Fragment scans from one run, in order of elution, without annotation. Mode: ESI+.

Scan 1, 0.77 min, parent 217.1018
217.104:100 173.123:9 176.118:8 130.050:5 152.058:5 156.169:4 181.119:4 183.062:4 105.034:4 179.904:4 125.095:4 113.057:3 198.086:3 145.063:2

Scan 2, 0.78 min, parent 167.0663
167.068:100 120.081:66 97.101:35 107.080:28 105.036:25 139.077:21 141.952:21 147.955:13 144.962:12 163.187:9

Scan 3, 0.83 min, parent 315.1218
149.060:100 183.110:31 106.050:28 217.019:25 298.132:25 86.097:25 183.069:25 204.992:25 195.117:24 245.039:24 105.036:22 145.101:22 254.026:22 315.119:22 211.101:21 242.033:21 225.036:20 272.148:20

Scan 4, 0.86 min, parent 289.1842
272.162:100 273.164:46 230.082:45 245.091:34 255.133:34 113.063:27 114.064:23 141.068:23 172.089:22 171.098:21 270.999:20 194.081:18 272.220:18 213.158:18 209.130:17 271.114:17 189.130:16 103.045:16

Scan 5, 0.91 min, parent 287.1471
113.061:100 230.082:29 86.095:26 261.074:26 272.158:24 159.082:20 216.026:20 130.091:19 255.142:19 85.913:19 114.072:17 251.086:17 136.082:16 215.038:16 112.909:16 193.993:16 213.167:15 112.926:14

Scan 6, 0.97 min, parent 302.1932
113.060:100 221.064:19 114.062:15 163.090:15 141.049:14 145.101:14 215.055:13 157.082:13 172.071:12 186.086:12 127.051:12 195.095:12 102.092:12 268.161:12 103.100:11 201.110:11 211.105:11 284.161:11

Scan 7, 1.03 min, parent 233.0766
233.075:100 231.157:21 217.142:20 86.097:18 119.118:18 181.083:18 205.009:18 143.100:17 146.040:17 199.096:17 101.057:17 205.040:17 216.119:17 175.109:16 154.095:15 215.023:14 231.217:14 215.128:13

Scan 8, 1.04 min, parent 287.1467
113.060:100 230.079:16 190.950:14 114.036:14 213.094:12 211.099:12 103.037:11 271.012:10 285.128:10 123.083:9 157.073:9 223.113:9 269.140:9 163.031:9 183.095:9 240.098:9 252.024:9 114.063:7

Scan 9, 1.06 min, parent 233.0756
233.078:100 86.095:27 181.057:26 156.193:25 215.157:25 146.045:24 199.132:21 215.128:21 97.036:20 102.877:20 197.047:20 199.152:20 217.142:20 142.049:19 169.018:19 199.092:19 188.118:18 197.083:18

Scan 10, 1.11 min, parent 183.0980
183.100:100 141.960:57 97.969:48 177.977:39 162.042:39 108.962:37 159.974:35 123.045:33 179.981:33 116.968:31 166.087:31 167.099:25 132.971:23 109.070:19 145.930:19 149.091:19 164.108:19 141.077:17

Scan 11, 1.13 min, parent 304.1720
113.060:100 302.194:22 123.114:11 128.106:9 207.139:9 287.150:9 114.068:9 135.043:8 277.026:8 161.981:8 257.061:7 267.155:7 288.136:7 288.163:7 212.130:7 217.196:7 304.174:7 153.007:6

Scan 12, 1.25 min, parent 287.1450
113.060:100 114.063:26 154.120:18 270.053:16 157.091:15 203.157:14 229.118:11 243.029:9

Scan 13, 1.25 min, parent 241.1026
241.103:100 225.099:24 183.102:21 113.062:20 197.072:20 205.126:20 178.983:19 87.068:17 156.069:16 162.074:15 155.108:14 235.162:13 225.066:10

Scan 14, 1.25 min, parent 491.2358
205.097:100 188.070:64 206.102:26 279.124:22 267.067:21 177.028:14 231.987:14 189.071:13 188.137:13 269.157:12 274.070:12 337.100:12 395.120:11 413.730:11 146.062:10 159.089:10 188.025:10 313.162:10

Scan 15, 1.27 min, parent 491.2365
205.096:100 188.069:70 281.104:20 144.085:18 189.080:18 147.062:18 148.062:17 113.053:15 183.099:15 395.928:15 283.111:14 159.094:14 170.059:14 183.080:14 195.084:14 229.121:14 417.111:14 206.100:13

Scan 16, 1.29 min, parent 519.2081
188.070:100 205.098:56 206.099:41 295.100:31 208.088:24 189.125:24 337.102:21 388.022:21 225.108:21 159.092:19 282.106:17 331.135:16 345.189:16 463.067:16 231.172:15 241.117:15 499.964:15 233.080:14

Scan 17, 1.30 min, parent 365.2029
188.070:100 205.096:64 206.100:31 183.102:27 159.093:20 303.083:19 146.059:16 157.129:16 167.069:16 132.079:15 288.917:15 206.057:14 206.970:14 233.068:14 189.070:13 251.102:13 175.117:13 157.078:11

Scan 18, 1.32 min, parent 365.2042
188.071:100 205.097:100 206.099:35 349.252:24 183.097:16 102.101:16 146.061:15 216.172:15 189.078:15 99.077:14 170.058:14 190.077:14 154.085:13 281.054:13 255.091:12 305.147:12 118.060:12 175.118:12

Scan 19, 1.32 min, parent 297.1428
183.097:100 297.146:83 183.165:29 191.075:26 235.080:25 182.803:24 183.160:23 151.111:21 284.054:21 125.095:20 114.093:18 272.053:16 140.117:15 184.102:15 255.129:15 281.101:13 288.045:7 75.937:5

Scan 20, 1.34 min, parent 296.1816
183.100:100 139.049:14 126.102:11 160.134:10 231.085:9 285.018:9 165.124:9 190.134:9 181.083:8 121.041:8 95.085:8 184.101:7 133.051:7 209.116:6 249.059:6 277.112:6 279.165:6 136.071:5

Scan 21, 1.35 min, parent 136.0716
136.073:100 125.015:29

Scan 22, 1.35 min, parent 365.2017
205.098:100 188.071:80 206.100:23 183.101:16 189.070:16 170.061:14 171.070:14 311.920:14 221.994:13 101.098:13 136.078:13 130.066:12 267.015:12 167.074:12 206.055:12 207.211:12 363.176:10 153.091:10

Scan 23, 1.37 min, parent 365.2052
188.071:100 205.096:74 167.071:20 189.073:16 175.136:16 188.025:14 251.102:13 231.166:12 136.073:12 147.062:12 170.057:12 251.129:12 146.057:11 234.061:11 152.107:10 206.103:10 259.124:10 284.087:10

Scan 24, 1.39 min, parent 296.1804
183.099:100 165.093:11 184.104:10 156.067:5 281.061:5 218.091:5 125.099:5 267.080:5 100.041:4 111.111:4 166.081:4 222.193:4 114.093:4 184.073:4 232.027:4 103.049:3 202.046:3 277.108:3

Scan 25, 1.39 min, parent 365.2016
205.099:100 188.069:55 206.101:33 251.099:27 251.126:24 144.078:22 137.078:18 148.062:17 363.224:17 146.062:16 181.068:16 116.067:15 159.092:15 252.096:15 233.062:14 358.850:14 210.076:14 347.313:14

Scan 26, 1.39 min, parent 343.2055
183.099:100 114.092:21 86.095:15 184.101:15 163.074:13 230.165:9 211.107:9 267.161:8 136.077:8 165.087:8 230.098:8 185.166:7 208.247:7 105.036:6 203.095:6 326.171:6 163.047:6 149.076:5

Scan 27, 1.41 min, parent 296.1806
183.099:100 184.104:16 139.047:8 136.070:6 177.206:5 114.096:5 278.114:5 183.073:4 116.075:4 277.118:4 182.076:4 165.088:4 184.083:4 183.032:3 201.192:3 181.127:3 231.109:3 183.154:3

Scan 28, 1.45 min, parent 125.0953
125.096:100 110.064:15

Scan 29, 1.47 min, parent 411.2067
183.098:100 272.059:28 209.087:24 187.071:22 223.161:22 152.023:20 230.189:20 167.066:19 184.100:19 195.095:19 101.059:19 163.034:19 229.126:19 299.114:19 145.019:18 234.991:17 251.110:17 291.094:17

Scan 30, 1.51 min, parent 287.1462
113.059:100 171.111:29 182.152:24 246.068:23 141.094:22 273.062:20 179.028:20 191.110:19 280.136:19 270.134:17 114.061:16 269.143:16 285.124:16 111.076:16 209.112:16 220.222:16 187.120:15 111.036:14

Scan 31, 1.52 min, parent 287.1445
113.058:100 285.135:24 127.089:23 154.117:22 154.092:21 287.147:20 206.140:17 251.158:17 114.067:15 261.066:15 279.057:15 118.084:15 171.113:15 113.089:14 183.102:13 219.172:13 243.082:13 222.231:12

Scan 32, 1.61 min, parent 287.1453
113.060:100 175.120:12 116.073:11 160.093:11 271.232:11 279.068:11 205.120:11 233.084:11 136.952:10 224.028:9 268.984:9 272.102:9 260.109:9 285.307:8 282.826:6 179.029:4

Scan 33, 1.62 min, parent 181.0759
181.074:100 124.051:17 154.080:7 165.086:7 125.058:7 142.063:7 164.081:7 177.978:7 177.959:7 100.063:6 159.969:6 164.035:6 165.111:6 130.973:6 121.098:5 113.946:5 163.938:5 156.139:4

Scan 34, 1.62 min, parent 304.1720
113.060:100 136.080:32 287.106:25 204.143:22 247.082:22 287.147:21 84.047:19 113.023:19 181.070:19 273.144:19 114.065:19 159.059:17 165.093:16 173.086:16 182.128:16 276.085:16 168.110:16 137.055:13

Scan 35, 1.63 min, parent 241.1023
241.101:100 115.080:30 152.075:28 179.077:28 125.092:27 223.054:27 95.086:25 114.091:25 160.088:24 224.923:24 165.111:24 187.144:24 205.192:22 195.137:20 149.101:19 183.095:19 181.070:18 143.105:17

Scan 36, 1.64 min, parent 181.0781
181.079:100 125.055:19 124.048:17 139.060:16 95.092:16 159.969:16 97.089:15 141.961:15 163.093:14 119.042:14 97.967:13 159.942:13 115.979:13 124.030:13 155.102:13 157.976:13 165.086:11 117.961:11

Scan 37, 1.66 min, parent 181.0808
181.080:100 135.082:15 137.122:13 141.959:13 171.082:13 172.074:13 125.058:12 131.973:12 177.004:12 157.973:11 97.032:10 159.968:10 165.093:10 121.063:8 165.052:8 105.070:8 167.115:7

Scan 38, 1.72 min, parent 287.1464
113.059:100 181.057:34 203.109:31 114.063:28 271.229:25 253.008:24 114.091:22 107.045:21 219.051:21 181.097:17 207.130:17 253.103:17 283.087:17 229.100:17 110.073:15 285.125:11 115.074:11 271.088:11

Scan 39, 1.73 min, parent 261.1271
261.129:100 245.092:9 113.064:8 243.197:8 199.062:7 233.072:7 218.068:6 118.087:6 181.092:6 225.150:6 111.036:6 159.092:6 181.014:6 199.034:5 257.067:5 259.239:5 93.053:5 156.979:5

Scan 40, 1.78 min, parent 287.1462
113.060:100 97.064:18 251.086:17 226.983:17 197.069:16 271.121:16 176.964:15 113.102:14 137.094:14 114.062:13 271.006:13 107.072:12 173.060:12 255.005:12 116.069:11 181.038:11 269.144:11 114.091:10

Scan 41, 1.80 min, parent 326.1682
326.171:100 156.076:44 309.240:24 159.075:21 185.093:19 179.103:19 281.143:18 285.030:18 234.161:18 194.086:17 203.106:17 202.125:16 114.091:16 221.125:16 121.034:15 152.092:15 251.041:15 283.015:15

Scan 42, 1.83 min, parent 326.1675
326.171:100 209.098:18 213.117:15 247.091:15 166.095:14 207.153:14 324.156:14 137.022:13 121.087:12 156.077:12 86.094:12 114.089:12 212.072:12 282.176:12 167.089:12 175.159:12 301.135:12 208.183:11

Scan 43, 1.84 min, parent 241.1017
241.105:100 181.047:50 202.108:48 193.048:35 155.058:32 83.086:31 195.120:31 205.151:29 81.031:27 196.064:27 91.054:25 181.070:25 225.051:25 225.154:25 173.083:24 193.139:24 207.071:24 217.033:24

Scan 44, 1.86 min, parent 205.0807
205.082:100 184.070:28 178.110:17 127.047:16 159.066:14 187.109:14 146.059:14 188.064:10 203.058:10 147.043:8

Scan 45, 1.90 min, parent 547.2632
547.269:100 545.150:28 176.088:26 337.107:25 287.062:24 224.114:23 401.044:22 485.791:22 234.143:21 292.125:21 198.122:20 276.128:20 477.661:20 216.144:19 421.122:19 302.093:19 318.132:19 210.087:18

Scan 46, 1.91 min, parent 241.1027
159.076:100 182.133:100 133.062:97 223.128:97 101.059:94 119.092:89 123.083:89 97.066:86 213.053:86 121.074:83 177.089:83 123.118:80 179.103:80 208.106:77 201.014:71 205.112:71 207.133:71 214.089:71

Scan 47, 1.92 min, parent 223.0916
223.093:100 189.166:8 214.086:7 115.056:6 129.104:6 205.086:6 221.083:6 207.161:5 161.021:5 207.136:5

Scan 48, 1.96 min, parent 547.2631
547.266:100 539.256:46 276.132:41 309.177:39 531.634:34 156.077:33 284.120:33 229.129:30 216.160:28 508.021:28 188.074:27 248.106:27 460.922:27 414.151:26 209.153:25 260.137:25 504.897:25 112.136:24

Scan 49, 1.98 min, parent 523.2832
523.285:100 226.153:55 484.295:21 129.102:18 197.103:17 323.146:13 287.176:13 303.077:12 157.083:12 280.136:11 127.038:11 383.150:11 485.400:11 116.069:10 318.189:10 341.223:10 268.089:10 420.224:10

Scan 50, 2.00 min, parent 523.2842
523.289:100 226.154:24 297.136:22 283.157:18 303.084:18 129.102:16 263.066:16 241.142:15 380.660:15 485.372:15 106.044:14 384.231:14 250.159:14 321.190:14 337.107:13 162.072:12 235.159:12 242.145:12

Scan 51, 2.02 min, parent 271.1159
271.118:100 228.115:23 212.068:19 229.084:18 217.040:13 186.850:11 184.092:11 171.062:9 167.111:9 209.067:9 230.086:8 236.097:8 169.062:8 269.082:8 159.079:8 161.138:8 165.159:8 236.131:8

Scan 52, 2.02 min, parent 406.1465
303.088:100 151.034:22 104.070:19 215.140:18 304.090:18 181.050:18 105.077:17 371.273:15 139.044:15 354.720:14 157.128:14 208.077:14 176.057:13 86.106:13 183.102:13 229.103:13 204.155:12 245.073:12

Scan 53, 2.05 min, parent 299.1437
299.145:100 86.095:29 271.072:26 199.141:24 252.138:24 159.031:24 241.105:22 291.105:21 157.059:20 195.104:19 130.086:18 200.098:18 223.087:18 283.155:18 280.163:17 265.215:16 281.128:16 283.188:16

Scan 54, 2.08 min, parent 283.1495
283.149:100 223.167:13 85.100:12 268.125:12 148.073:12 163.148:12 265.134:12 209.181:11 239.059:11 259.049:11 189.039:11 221.068:11 109.045:10 229.141:10 265.116:10 273.117:10 247.128:9 114.048:9

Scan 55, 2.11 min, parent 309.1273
309.129:100 178.062:11 113.053:9 236.173:8 254.102:8 99.035:8 179.066:8 129.102:8 237.092:8 299.126:8 106.052:7 135.052:7 209.101:7 141.162:7 253.005:7 275.089:7 179.103:7 291.213:7

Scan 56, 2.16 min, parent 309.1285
309.132:100 293.210:8 190.088:7 215.061:6 273.164:6 117.095:6 307.157:6 239.115:5 178.055:5 257.121:5 139.051:5 235.125:5 181.060:5 120.068:4 175.133:4 205.104:4 292.186:4 183.105:4

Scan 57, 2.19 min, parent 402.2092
202.105:100 182.087:59 268.067:43 166.066:37 336.261:36 224.108:35 229.125:34 119.071:33 359.118:31 147.113:30 352.301:30 375.097:30 177.076:29 199.026:29 254.109:29 129.102:28 221.072:28 251.124:28

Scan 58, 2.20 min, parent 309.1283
309.130:100 307.145:13 156.074:12 213.039:11 198.041:10 223.102:10 267.049:10 215.043:9 210.067:9 293.211:8 118.066:8 197.117:8 205.143:8 272.174:8 299.116:8 201.118:7 210.153:7 273.095:7

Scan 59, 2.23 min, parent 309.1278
309.130:100 141.091:12 280.159:12 101.060:10 273.141:9 135.041:9 117.090:8 226.089:8 99.045:8 227.159:8 161.094:7 176.136:7 97.056:7 134.112:7 157.106:7 150.089:7 276.137:7 280.940:7

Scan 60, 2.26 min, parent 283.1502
283.149:100 218.065:47 114.065:41 265.141:38 229.081:35 189.002:32 111.082:32 158.081:32 191.060:32 224.028:32 95.084:31 120.066:26 182.043:26 264.132:26 137.059:25 261.047:25 264.095:25 267.121:25

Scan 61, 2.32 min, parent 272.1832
272.186:100 202.109:23 125.066:16 174.115:16 179.077:15 196.106:13 224.067:13 111.080:12 228.157:12 198.057:12 237.154:12 238.114:12 171.124:11 184.103:11 149.096:11 255.215:10 119.097:10 123.118:10

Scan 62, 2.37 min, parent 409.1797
409.184:100 251.124:13 342.269:12 316.224:11 391.184:11 265.112:11 334.135:11 112.989:10 349.190:10 299.129:10 407.163:10 234.094:10 355.278:10 383.154:9 393.139:9 276.134:9 391.242:9 233.114:9

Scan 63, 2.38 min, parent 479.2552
251.124:100 267.119:16 252.127:13 410.241:8 327.150:7 85.032:7 381.304:7 435.229:7 116.069:7 226.161:7 253.134:7 262.155:7 464.235:6 359.200:6 145.062:6 226.083:6 202.082:6 235.137:5

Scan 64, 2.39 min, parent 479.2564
251.124:100 233.075:37 177.055:23 301.103:20 383.201:20 365.029:17 224.093:17 347.235:16 235.099:16 210.116:15 213.120:15 428.238:15 153.098:14 182.106:14 227.099:14 272.167:14 184.086:14 237.145:14

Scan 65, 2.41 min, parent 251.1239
251.125:100 220.119:41 207.064:31 233.129:31 120.081:30 210.079:28 241.083:28 170.117:26 202.117:26 205.120:26 139.069:25 169.088:25 165.103:24 205.080:24 211.131:24 235.091:24 102.095:23 145.108:23

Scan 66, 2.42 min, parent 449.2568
265.141:100 175.069:55 86.099:42 263.124:40 348.197:38 129.107:36 195.078:36 86.070:35 245.139:35 288.156:35 196.167:34 84.080:33 359.114:33 409.189:33 410.237:33 104.060:32 197.125:32 248.088:32

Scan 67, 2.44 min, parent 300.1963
300.200:100 202.108:63 216.123:58 227.138:56 245.148:54 193.140:38 145.048:32 159.065:32 143.095:31 250.156:26 265.140:26 123.117:26 298.215:25 140.149:24 169.098:24 107.089:22 157.066:22 184.171:22

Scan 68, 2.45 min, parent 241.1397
207.135:100 109.063:69 187.093:64 222.090:62 107.085:61 169.090:61 180.147:61 163.078:59 225.066:59 101.059:57 191.174:54 228.269:54 205.078:52 123.082:51 125.057:51 137.099:51 207.027:51 225.110:51

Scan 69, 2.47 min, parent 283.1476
283.151:100 265.142:15 185.120:13 272.115:11 167.104:11 267.161:11 267.190:11 95.048:8 159.124:8 193.053:8 117.088:7 141.092:7 133.090:7 207.110:7 247.102:7 160.981:7 201.116:7 225.120:7

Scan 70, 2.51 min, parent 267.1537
267.154:100 249.109:24 191.106:15 205.090:15 99.046:14 200.136:14 176.040:14 257.091:14 125.103:13 173.073:12 124.118:12 251.126:11 173.095:10 207.067:10 225.087:10 231.135:10 252.077:10 144.055:10

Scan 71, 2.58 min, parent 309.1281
309.131:100 266.074:12 191.077:12 291.145:12 279.130:12 290.143:11 208.074:11 183.134:10 84.091:10 215.061:9 293.140:9 158.066:9 165.120:9 155.070:9 223.143:9 244.148:9 291.213:9 162.902:8

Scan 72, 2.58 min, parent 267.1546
267.153:100 123.118:22 251.109:22 167.071:17 249.150:17 116.041:16 102.089:16 143.085:16 193.139:16 132.092:15 133.081:15 260.012:15 115.037:15 130.065:15 202.104:15 252.153:15 127.038:14 241.132:14

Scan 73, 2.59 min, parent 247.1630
247.165:100 160.132:26 154.125:25 115.051:20 85.038:18 148.083:16 229.101:15 95.082:15 169.085:15 133.101:14 194.097:14 98.023:13 124.112:13 172.130:13 198.133:13 237.120:13 151.037:13 171.113:13

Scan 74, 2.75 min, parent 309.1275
309.130:100 250.156:8 129.070:8 193.124:8 299.075:8 191.148:7 181.051:6 307.171:6 307.209:6 202.106:6 99.045:6 123.119:6 216.118:6 211.127:5 289.174:5 200.148:5 219.110:5 250.181:5

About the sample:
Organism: Homo sapiens
Acquired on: maXis
Study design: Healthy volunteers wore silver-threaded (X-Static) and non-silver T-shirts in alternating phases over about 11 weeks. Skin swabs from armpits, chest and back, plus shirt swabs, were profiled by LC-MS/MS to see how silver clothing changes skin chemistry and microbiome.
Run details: material: skin swab, lower back; clinical group: healthy; time: Week 3; method: reverse phase C18, positive ESI, Maxis Impact II
Project: Lululemon clothes study
